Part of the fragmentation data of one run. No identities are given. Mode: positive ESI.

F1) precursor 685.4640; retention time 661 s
15-100% | 342.2092	328.1934	227.1821	201.1288	199.1865	86.0993
0-15% | 441.2715	413.2816	296.2028	295.2422	267.2536	253.2271	245.1935	229.1232	228.1895	215.1057	200.1884	187.1099	185.1727	183.1192	169.1006	154.1651	87.1032	72.0810

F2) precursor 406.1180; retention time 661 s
15-100% | 406.1151	364.1063	306.9967	266.9784	141.9819
0-15% | 388.1065	366.0996	365.1070	320.0068	301.9930	291.0058	277.9908	268.9725	267.9772	264.9851	248.9660	235.0060	224.9664	223.0056	216.9916	183.9947	182.9869	165.9829	165.0133	143.9818	122.0099	98.0102	83.0012

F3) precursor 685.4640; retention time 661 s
15-100% | 328.1956	229.1240	227.1813	201.1285	199.1852	86.0997
0-15% | 441.2846	395.2852	342.2091	316.2083	297.1937	296.2079	281.2295	267.2546	253.2384	245.1950	228.1924	215.1080	213.1707	200.1882	187.1117	185.1689	183.1178	166.0875	154.1642	141.1064	87.1017	72.0844

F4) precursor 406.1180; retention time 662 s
15-100% | 406.1153	364.1062	306.9978	266.9782	248.9666	224.9673	141.9832
0-15% | 388.1090	366.0988	365.1059	321.0045	320.0071	308.9955	301.9900	290.9993	277.9951	268.9735	267.9806	264.9840	235.0062	223.0070	216.9957	183.9926	182.9856	165.9841	142.9836	122.0098	98.0105

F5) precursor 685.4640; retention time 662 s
15-100% | 328.1920	227.1800	215.1075	201.1282	199.1865	185.1721	86.1003
0-15% | 395.2687	343.2159	342.2058	314.2078	297.1954	296.2001	283.1715	267.2488	253.2332	245.1929	229.1252	228.1777	216.1080	213.1629	200.1902	187.1132	184.1172	183.1185	156.1081	154.1630	72.0845

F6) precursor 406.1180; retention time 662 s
15-100% | 406.1156	364.1055	306.9958	266.9807	224.9668	183.9964	141.9822
0-15% | 388.1045	366.1081	365.1096	321.0080	320.0058	308.9982	308.0039	291.0048	288.9822	277.9906	267.9854	264.9839	248.9675	235.0036	223.0045	192.9938	182.9885	166.9810	165.9817	122.0129	98.0097

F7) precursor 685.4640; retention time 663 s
15-100% | 229.1248	227.1806	213.1636	201.1282	199.1861	183.1171	86.1003
0-15% | 396.2694	395.2701	342.2085	329.2016	328.1910	308.2278	296.2002	295.2472	295.2296	267.2503	245.1925	228.1828	215.1078	202.1277	200.1870	187.1125	185.1698	155.1232	154.1637	87.1039	72.0853

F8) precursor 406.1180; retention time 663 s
15-100% | 406.1169	364.1051	320.0042	306.9986	266.9779	165.9845	141.9814
0-15% | 388.1037	366.1081	322.0021	321.0075	301.9932	290.9993	277.9921	268.9764	267.9791	264.9857	248.9657	235.0042	224.9683	223.0020	192.9977	183.9933	182.9873	180.9953	142.9803	122.0098	98.0089

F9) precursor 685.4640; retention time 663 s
15-100% | 328.1955	229.1236	227.1818	201.1288	199.1859	86.1005
0-15% | 441.2820	396.2582	395.2684	342.2079	329.1960	296.2047	295.2401	267.2497	245.1904	229.1782	228.1845	215.1083	213.1658	202.1348	200.1891	185.1686	183.1158	154.1623	132.1054	87.0997	72.0846

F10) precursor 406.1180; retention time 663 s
15-100% | 406.1169	364.1047	266.9794	224.9663	183.9933	141.9825
0-15% | 388.1040	365.0997	321.0029	320.0060	308.9934	306.9983	305.0137	301.9944	278.9939	277.9933	268.9739	267.9753	264.9870	249.9717	248.9670	235.0048	226.9605	223.0064	165.9826	143.9794	140.9743	98.0094

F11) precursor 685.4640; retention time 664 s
15-100% | 328.1932	227.1809	215.1079	201.1292	199.1860	86.1001
0-15% | 441.3018	441.2772	395.2702	342.2103	329.2017	296.2027	281.2234	267.2496	245.1920	229.1262	228.1861	213.1684	202.1267	200.1898	187.1125	185.1696	183.1175	169.1024	154.1660	141.1057	87.1037	72.0827

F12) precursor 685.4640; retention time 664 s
15-100% | 328.1951	229.1229	227.1804	201.1289	199.1853	86.0998
0-15% | 441.2778	342.2126	329.1975	296.2070	267.2475	265.1529	253.2327	228.1828	215.1092	213.1657	202.1308	200.1872	186.1752	185.1717	183.1172	155.1240	154.1640	132.1063	87.1047	72.0828

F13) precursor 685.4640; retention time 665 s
15-100% | 328.1941	227.1825	201.1282	199.1862	86.0997
0-15% | 568.1652	509.3390	342.2088	329.1950	296.2011	295.2408	281.2270	267.2485	253.2314	245.1908	229.1244	215.1094	213.1656	202.1309	200.1914	187.1108	185.1710	183.1146	169.1011	154.1660

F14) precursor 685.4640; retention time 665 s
15-100% | 328.1947	229.1254	227.1817	201.1291	199.1849	86.1006
0-15% | 395.2774	342.2086	329.1991	296.2040	295.2424	267.2513	255.1707	245.1917	228.1839	215.1079	213.1656	200.1879	185.1669	183.1181	169.1018	154.1659	72.0838

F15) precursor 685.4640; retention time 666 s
15-100% | 328.1914	229.1251	227.1823	201.1290	199.1854	185.1702	86.0999
0-15% | 509.3531	441.2772	342.2068	296.2004	295.2453	282.1871	267.2479	255.1833	253.2339	245.1923	228.1859	215.1047	213.1651	202.1288	200.1869	187.1160	183.1172	156.1038	141.1057	140.1360	72.0825

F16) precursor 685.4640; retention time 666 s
15-100% | 328.1912	229.1247	227.1799	201.1277	199.1868	86.0997
0-15% | 441.2860	413.2864	396.2839	395.2742	390.0867	310.1836	296.2094	295.2451	267.2482	253.2306	245.1937	216.1095	215.1096	213.1671	200.1852	187.1148	185.1700	183.1181	155.1201	154.1619	141.1064	72.0839

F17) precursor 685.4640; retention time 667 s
15-100% | 328.1935	229.1253	227.1824	201.1297	200.1879	199.1858	86.0999
0-15% | 509.3593	459.2832	441.2822	343.2119	342.2060	329.1933	296.2013	282.1841	267.2474	253.2326	245.1889	228.1859	215.1099	213.1649	190.1190	185.1688	183.1143	169.1024	154.1628	132.1027	121.0127

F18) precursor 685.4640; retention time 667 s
15-100% | 328.1930	227.1804	201.1291	199.1856	86.1000
0-15% | 413.2754	343.2112	342.2109	307.1574	282.1975	267.2500	245.1948	229.1290	228.1780	215.1082	213.1692	202.1337	200.1908	187.1220	185.1717	183.1161	121.0173	87.1043

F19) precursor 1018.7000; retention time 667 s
15-100% | 668.4510	667.4494	554.3644	508.3575	465.3396	441.2778	409.2860	396.2750	395.2729	380.2262	370.2655	362.2166	352.2547	296.2024	283.2054	282.1879	253.2325	227.1807	199.1855	185.1704	183.1163	130.0522	86.1002
0-15% | 437.2822	350.2488	342.2089	324.2008	311.2036

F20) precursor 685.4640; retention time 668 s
15-100% | 227.1822	201.1295	199.1852	183.1180	86.0995
0-15% | 441.2803	396.2694	395.2743	342.2122	328.1922	296.2026	295.2458	268.2519	267.2504	245.1900	229.1218	228.1813	215.1064	213.1641	202.1344	200.1897	187.1167	185.1743	185.1595	155.1225	154.1619	87.1074	72.0858

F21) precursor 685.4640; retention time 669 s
15-100% | 328.1937	229.1276	227.1810	201.1302	199.1860	185.1689	183.1181	154.1649	86.1002
0-15% | 625.5817	455.3004	395.2785	376.0723	342.2056	296.2008	282.1893	267.2499	253.2334	245.1936	215.1086	213.1662	202.1311	200.1894	169.1039	155.1662	155.1173	141.1030	87.0960

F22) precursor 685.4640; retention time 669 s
15-100% | 328.1956	229.1230	227.1813	215.1079	201.1295	199.1868	86.0996
0-15% | 525.1544	441.2801	413.2798	342.2088	329.1945	296.2002	282.1846	267.2503	253.2301	245.1885	228.1844	213.1679	202.1294	200.1914	185.1720	184.1216	183.1156	154.1637	132.1082	121.0192	87.1039

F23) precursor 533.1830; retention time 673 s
15-100% | 393.1018	392.1005	376.0689	292.9802
0-15% | 434.1088	429.1312	416.1004	394.0951	378.0713	377.0729	374.0880	350.0880	334.0206	320.0071	306.9957	305.9895	294.9805	293.9857	291.9731	266.9784	252.9587	224.9660	141.9812	114.0945	101.0631	98.0999	96.0848	72.0839

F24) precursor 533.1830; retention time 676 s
15-100% | 393.1021	392.1000	376.0687	292.9810
0-15% | 429.1316	416.0996	394.0958	378.0663	377.0697	374.0876	350.0905	334.0212	320.0054	309.0620	306.9951	305.9900	293.9876	291.9756	266.9747	252.9604	141.9833	114.0947	101.0637	98.0993	96.0846	83.0522	72.0850

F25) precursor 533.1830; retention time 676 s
15-100% | 393.1028	392.1000	376.0694	292.9802
0-15% | 434.1124	429.1328	416.1016	394.0974	378.0671	377.0710	374.0902	350.0885	334.0200	320.0052	306.9965	305.9912	293.9866	291.9736	266.9778	252.9603	141.9818	114.0950	101.0633	96.0846	72.0837

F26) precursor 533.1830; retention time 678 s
15-100% | 393.1025	392.1002	376.0695	350.0871	292.9803
0-15% | 443.1106	434.1107	429.1303	416.1020	394.0956	378.0694	377.0736	374.0909	334.0177	320.0053	309.0590	305.9903	293.9857	291.9733	266.9767	252.9607	250.9439	114.0936	112.1163	101.0623	98.1004	96.0846	72.0831

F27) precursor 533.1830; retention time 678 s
15-100% | 393.1041	392.0999	376.0691	292.9802
0-15% | 443.1089	434.1074	429.1324	394.0957	378.0697	377.0710	374.0856	351.0985	350.0899	334.0198	320.0068	309.0577	306.9947	305.9897	294.9780	293.9884	291.9735	266.9779	252.9599	114.0948	101.0634	98.0999	96.0844	72.0850

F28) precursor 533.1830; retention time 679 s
15-100% | 393.1034	392.1004	376.0685	292.9807
0-15% | 429.1327	416.0997	394.0966	378.0666	377.0716	374.0878	350.0898	334.0204	320.0029	306.9949	305.9873	293.9880	291.9744	266.9793	252.9601	224.9675	114.0952	101.0646	98.0993	96.0854	72.0839

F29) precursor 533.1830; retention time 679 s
15-100% | 393.1028	392.0996	376.0687	292.9809
0-15% | 429.1320	416.0951	394.0959	378.0647	377.0694	374.0866	350.0873	334.0241	320.0069	309.0598	306.9922	305.9904	294.9820	293.9865	291.9680	266.9770	252.9615	141.9816	114.0954	101.0638	98.0999	96.0858	83.0536	72.0830

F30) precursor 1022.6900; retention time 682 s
15-100% | 596.4382	582.4232	483.3507	469.3355	465.3418	451.3276	441.2791	395.2729	370.2657	356.2498	352.2547	342.2097	338.2380	328.1923	283.2084	229.1242	227.1806	201.1293	199.1854	185.1692	86.0999
0-15% | 671.4481	442.2831	296.2014	255.1782	231.1783	228.1832	213.1649
